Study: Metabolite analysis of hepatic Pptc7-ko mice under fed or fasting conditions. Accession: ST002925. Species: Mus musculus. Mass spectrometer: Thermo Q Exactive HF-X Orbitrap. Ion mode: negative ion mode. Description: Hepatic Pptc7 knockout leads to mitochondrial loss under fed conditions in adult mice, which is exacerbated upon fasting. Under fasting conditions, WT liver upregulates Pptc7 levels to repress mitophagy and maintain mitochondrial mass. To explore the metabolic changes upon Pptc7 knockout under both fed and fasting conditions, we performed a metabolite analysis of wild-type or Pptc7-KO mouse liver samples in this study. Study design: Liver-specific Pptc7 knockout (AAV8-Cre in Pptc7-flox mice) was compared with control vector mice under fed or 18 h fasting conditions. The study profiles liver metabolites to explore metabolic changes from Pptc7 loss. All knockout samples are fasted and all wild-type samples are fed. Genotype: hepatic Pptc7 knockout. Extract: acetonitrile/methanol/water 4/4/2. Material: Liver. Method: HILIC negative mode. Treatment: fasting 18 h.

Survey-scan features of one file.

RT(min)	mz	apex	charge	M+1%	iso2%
10.28	193.035	3.4e6	-	-	-
10.28	370.069	7.2e5	-	-	-
10.29	128.034	1.8e6	-	-	-
10.29	306.077	1.6e6	1	12	-
10.29	168.981	1.1e6	-	-	-
10.29	356.059	1.0e6	-	-	-
10.30	376.136	4.0e6	1	17	-
10.30	331.555	2.7e6	2	24	-
10.30	136.007	2.5e6	-	-	-
10.30	245.114	1.3e6	1	17	-
10.30	217.980	8.4e5	-	-	-
10.30	273.883	7.8e5	-	-	-
10.30	248.973	7.6e5	-	-	-
10.31	175.024	6.1e6	-	-	-
10.31	417.571	5.6e6	2	34	-
10.31	99.044	3.8e6	1	7	-
10.31	272.883	3.3e6	-	-	-
10.31	686.100	3.1e6	1	26	-
10.31	267.072	2.5e6	1	10	-
10.31	265.083	2.0e6	1	14	-
10.31	173.092	1.6e6	-	-	-
10.31	260.971	8.1e5	-	-	-
10.31	350.861	7.3e5	-	-	-
10.31	502.637	6.7e5	2	37	-
10.31	115.003	6.4e5	-	-	-
10.32	115.039	2.4e6	-	-	-
10.32	91.029	1.2e6	-	-	-
10.32	428.563	7.2e5	-	-	-
10.32	127.050	6.8e5	-	-	-
10.32	199.097	6.7e5	-	-	-
10.33	74.024	3.1e6	-	-	-
10.33	292.016	2.1e6	-	-	-
10.33	200.054	1.1e6	1	10	-
10.34	216.087	1.0e6	-	-	-
10.35	111.946	2.1e6	-	-	-
10.36	280.029	1.0e6	-	-	-
10.36	337.898	6.5e5	-	-	-
10.37	391.909	5.5e6	1	21	12
10.37	336.899	2.5e6	-	-	-
10.37	184.028	1.5e6	-	-	-
10.38	170.043	2.3e6	1	6	-
10.38	262.006	1.4e6	-	-	-
10.39	116.071	2.3e6	-	-	-
10.39	128.034	1.4e6	-	-	-
10.40	208.934	6.2e6	-	-	-
10.40	314.930	2.8e6	-	-	-
10.40	210.931	2.5e6	-	-	-
10.40	286.912	2.5e6	-	-	-
10.40	315.927	1.7e6	-	-	-
10.40	351.057	1.5e6	1	18	-
10.40	430.836	1.5e6	1	28	26
10.40	469.886	1.4e6	1	24	17
10.40	145.050	1.3e6	-	-	-
10.40	373.898	1.1e6	-	-	-
10.40	288.909	1.0e6	-	-	-
10.40	413.081	9.6e5	-	-	-
10.40	167.931	9.4e5	-	-	-
10.40	508.813	8.9e5	1	34	25
10.40	295.920	8.7e5	-	-	-
10.40	335.903	7.5e5	-	-	-
10.40	364.889	6.8e5	1	22	46
10.41	370.869	5.4e6	1	27	17
10.41	293.891	1.5e6	-	-	-
10.41	311.902	1.4e6	-	-	-
10.41	404.105	1.1e6	1	14	-
10.41	294.888	9.9e5	-	-	-
10.41	312.899	9.8e5	-	-	-
10.41	159.066	8.1e5	-	-	-
10.41	156.944	6.7e5	-	-	-
10.42	233.924	3.5e6	1	10	7
10.42	234.921	2.4e6	-	-	-
10.43	79.956	5.2e6	-	-	-
10.43	236.953	1.8e6	-	-	-
10.43	410.564	8.3e5	2	44	-
10.43	187.061	6.9e5	-	-	-
10.45	320.092	5.6e6	1	11	4
10.45	347.103	7.6e5	-	-	-
10.46	87.986	1.1e6	-	-	-
10.46	189.076	9.3e5	-	-	-
10.47	101.023	4.1e6	1	5	-
10.47	212.065	3.0e6	1	7	-
10.47	283.114	2.1e6	1	9	-
10.47	123.901	1.1e6	-	-	-
10.47	114.935	9.8e5	-	-	-
10.48	112.051	4.2e6	-	-	-
10.48	304.028	2.3e6	-	-	-
10.48	154.965	1.8e6	-	-	-
10.48	226.050	7.1e5	-	-	-
10.48	133.013	2.8e6	-	-	-
10.48	91.029	1.2e6	-	-	-
10.49	295.097	2.8e6	1	11	5
10.49	265.068	1.8e6	1	11	-
10.49	237.950	1.6e6	-	-	-
10.49	228.997	1.5e6	-	-	-
10.49	140.071	1.2e6	-	-	-
10.50	301.998	5.3e6	1	15	-
10.50	160.061	3.5e6	-	-	-
10.50	158.082	3.2e6	1	9	-
10.50	116.071	3.0e6	-	-	-
10.50	142.050	2.5e6	-	-	-
